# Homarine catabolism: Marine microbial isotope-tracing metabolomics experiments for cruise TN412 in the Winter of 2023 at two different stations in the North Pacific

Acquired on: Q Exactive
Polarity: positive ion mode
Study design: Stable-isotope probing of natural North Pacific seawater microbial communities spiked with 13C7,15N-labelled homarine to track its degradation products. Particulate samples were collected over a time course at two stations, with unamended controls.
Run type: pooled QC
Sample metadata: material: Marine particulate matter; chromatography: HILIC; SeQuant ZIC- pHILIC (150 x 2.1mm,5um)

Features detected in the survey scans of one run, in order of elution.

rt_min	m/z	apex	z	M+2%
12.77	259.031	7.4e4	-	-
12.77	165.064	3.6e4	-	-
12.77	232.005	3.5e4	-	-
12.80	127.073	4.7e4	-	-
12.82	217.069	4.5e4	-	-
12.85	341.039	1.9e5	1	18
12.85	341.052	1.1e5	-	-
12.85	319.070	7.2e4	-	-
12.85	398.042	6.5e4	-	-
12.85	363.021	5.4e4	-	-
12.87	265.080	3.4e4	-	-
12.88	88.076	2.6e5	-	-
12.88	382.066	1.5e5	1	-
12.88	528.036	6.4e4	-	-
12.88	98.061	6.1e4	-	-
12.90	144.066	1.8e5	-	-
12.90	91.055	1.1e5	-	-
12.90	93.070	9.5e4	-	-
12.90	241.155	6.9e4	-	-
12.90	116.071	5.6e4	-	-
12.90	219.098	4.6e4	-	-
12.94	264.090	3.6e4	-	-
12.96	88.040	8.1e4	-	-
12.96	60.058	5.9e4	-	-
12.96	116.035	3.9e4	-	-
12.96	74.024	3.6e4	-	-
12.97	97.077	3.4e5	-	-
12.97	101.071	3.3e5	-	-
12.97	128.954	3.2e5	-	-
12.97	110.072	2.6e5	-	-
12.97	140.082	2.3e5	-	-
12.97	137.082	1.9e5	-	-
12.97	102.067	1.7e5	-	-
12.97	117.066	1.6e5	-	-
12.97	122.072	1.6e5	-	-
12.97	95.061	1.3e5	-	-
12.97	85.077	1.2e5	-	-
12.97	87.092	1.1e5	-	-
12.97	126.066	1.1e5	-	-
12.97	114.067	1.1e5	-	-
12.97	186.944	1.1e5	-	-
12.97	123.067	1.0e5	-	-
12.97	156.077	1.0e5	-	-
12.97	69.045	1.0e5	-	-
12.97	62.983	1.0e5	-	-
12.97	138.066	9.9e4	-	-
12.97	149.082	9.7e4	-	-
12.97	136.087	8.5e4	-	-
12.97	128.082	7.2e4	-	-
12.97	132.102	7.2e4	-	-
12.97	166.098	7.1e4	-	-
12.97	127.087	6.9e4	-	-
12.97	109.076	5.7e4	-	-
12.97	219.023	5.0e4	-	-
12.97	176.093	5.0e4	-	-
12.97	91.051	4.4e4	-	-
12.97	162.929	3.9e4	-	-
12.99	197.041	8.0e4	-	-
12.99	238.067	3.5e4	-	-
13.03	360.150	9.3e4	-	-
13.05	112.051	6.5e4	-	-
13.07	94.546	1.3e5	-	-
13.08	496.918	3.7e4	-	-
13.10	201.035	1.3e5	-	-
13.10	308.991	3.3e4	-	-
13.11	240.022	1.1e5	-	-
13.11	113.110	9.4e4	-	-
13.11	253.965	4.3e4	-	-
13.13	167.047	6.4e4	-	-
13.13	279.159	3.6e4	-	-
13.13	138.028	3.5e4	-	-
13.14	434.187	2.0e5	-	-
13.14	112.062	9.9e4	-	-
13.14	95.050	9.1e4	-	-
13.14	238.988	7.6e4	-	-
13.14	182.058	3.7e4	-	-
13.16	275.135	6.0e4	-	-
13.16	60.058	5.7e4	-	-
13.16	439.143	4.1e4	-	-
13.17	70.066	6.6e4	-	-
13.17	247.129	6.0e4	-	-
13.19	61.040	3.1e5	-	-
13.19	435.190	3.7e4	-	-
13.22	98.985	1.7e5	-	-
13.22	94.546	1.2e5	-	-
13.22	255.108	3.4e4	-	-
13.24	95.050	1.1e5	-	-
13.24	173.021	8.8e4	-	-
13.24	216.095	3.7e4	-	-
13.24	236.017	3.5e4	-	-
13.25	417.160	4.5e4	-	-
13.27	396.970	4.2e4	-	-
13.28	102.022	1.8e5	-	-
13.28	125.045	1.1e5	-	-
13.28	95.050	1.0e5	-	-
13.28	233.113	6.4e4	-	-
13.28	161.096	4.6e4	-	-
13.28	245.096	3.1e4	-	-
13.30	96.045	4.7e4	-	-
13.30	112.051	3.7e4	-	-
13.31	130.933	6.3e4	-	-
13.35	223.056	4.1e4	-	-
13.35	165.064	3.3e4	-	-
13.35	222.023	3.2e4	-	-
13.36	94.547	8.9e4	-	-
13.36	325.043	7.8e4	-	-
13.36	60.058	5.9e4	-	-
13.36	168.029	4.2e4	-	-
13.42	318.112	8.7e4	-	-
13.42	437.997	3.6e4	-	-
13.42	262.151	3.1e4	-	-
13.44	82.538	2.9e5	-	-
13.44	94.546	1.4e5	-	-
13.44	126.041	9.6e4	-	-
13.44	142.002	8.0e4	-	-
13.44	277.139	5.0e4	-	-
13.44	401.061	3.8e4	-	-
13.46	121.068	5.8e4	-	-
13.46	77.039	4.3e4	-	-
13.47	61.040	3.5e5	-	-
13.47	136.087	3.5e5	-	-
13.47	84.056	3.4e5	-	-
13.47	123.067	3.3e5	-	-
13.47	125.071	3.2e5	-	-
13.47	85.077	3.0e5	-	-
13.47	111.092	2.9e5	-	-
13.47	128.082	2.8e5	-	-
13.47	120.972	2.5e5	-	-
13.47	156.077	2.5e5	-	-
13.47	89.071	2.3e5	-	-
13.47	125.082	2.2e5	-	-
13.47	111.056	2.2e5	-	-
13.47	152.082	2.1e5	-	-
13.47	138.066	2.1e5	-	-
13.47	100.051	2.0e5	-	-
13.47	86.097	2.0e5	-	-
13.47	127.087	2.0e5	-	-
13.47	104.107	1.9e5	-	-
13.47	115.087	1.9e5	-	-
13.47	103.087	1.8e5	-	-
13.47	132.102	1.8e5	-	-
13.47	166.098	1.8e5	-	-
13.47	153.077	1.8e5	-	-
13.47	87.056	1.6e5	-	-
13.47	142.061	1.4e5	-	-
13.47	76.076	1.3e5	-	-
13.47	176.093	1.3e5	-	-
13.47	108.056	1.2e5	-	-
13.47	165.114	1.2e5	-	-
13.47	96.056	1.2e5	-	-
13.47	207.124	1.2e5	-	-
13.47	272.970	1.1e5	-	-
13.47	81.045	1.1e5	-	-
13.47	195.088	1.0e5	-	-
13.47	103.051	1.0e5	-	-
13.47	100.040	1.0e5	-	-
13.47	234.077	9.7e4	-	-
13.47	95.024	7.1e4	-	-
13.47	117.103	7.0e4	-	-
13.47	115.050	6.9e4	-	-
13.47	135.067	6.9e4	-	-
13.47	130.061	6.6e4	-	-
13.47	102.055	6.1e4	-	-
13.47	88.051	5.8e4	-	-
13.47	220.920	5.5e4	-	-
13.47	89.035	5.4e4	-	-
13.47	178.963	5.1e4	-	-
13.47	120.056	5.0e4	-	-
13.47	111.067	4.8e4	-	-
13.47	92.071	4.7e4	-	-
13.47	72.045	4.4e4	-	-
13.47	131.118	4.2e4	-	-
13.47	274.274	4.1e4	-	-
13.47	219.989	4.1e4	-	-
13.47	114.055	3.9e4	-	-
13.47	85.051	3.7e4	-	-
13.49	96.089	1.8e5	-	-
13.49	303.177	5.5e4	-	-
13.50	180.045	1.2e5	-	-
13.53	170.012	3.3e4	-	-
13.55	290.269	3.3e4	-	-
13.61	143.030	8.5e4	-	-
13.63	239.985	7.8e4	-	-
13.66	98.995	5.3e4	-	-
13.66	179.997	5.3e4	-	-
13.66	232.140	4.7e4	-	-
13.67	231.983	1.5e5	-	-
13.67	128.954	1.4e5	-	-
13.67	149.082	3.5e4	-	-
13.70	314.002	6.9e4	-	-
13.70	187.144	5.5e4	-	-
13.70	67.055	3.3e4	-	-
13.72	152.055	1.1e5	-	-
13.73	112.087	2.4e5	-	-
13.73	97.076	2.1e5	-	-
13.73	120.972	1.9e5	-	-
13.73	102.067	1.9e5	-	-
13.73	140.082	1.4e5	-	-
13.73	117.066	1.4e5	-	-
13.73	87.092	1.4e5	-	-
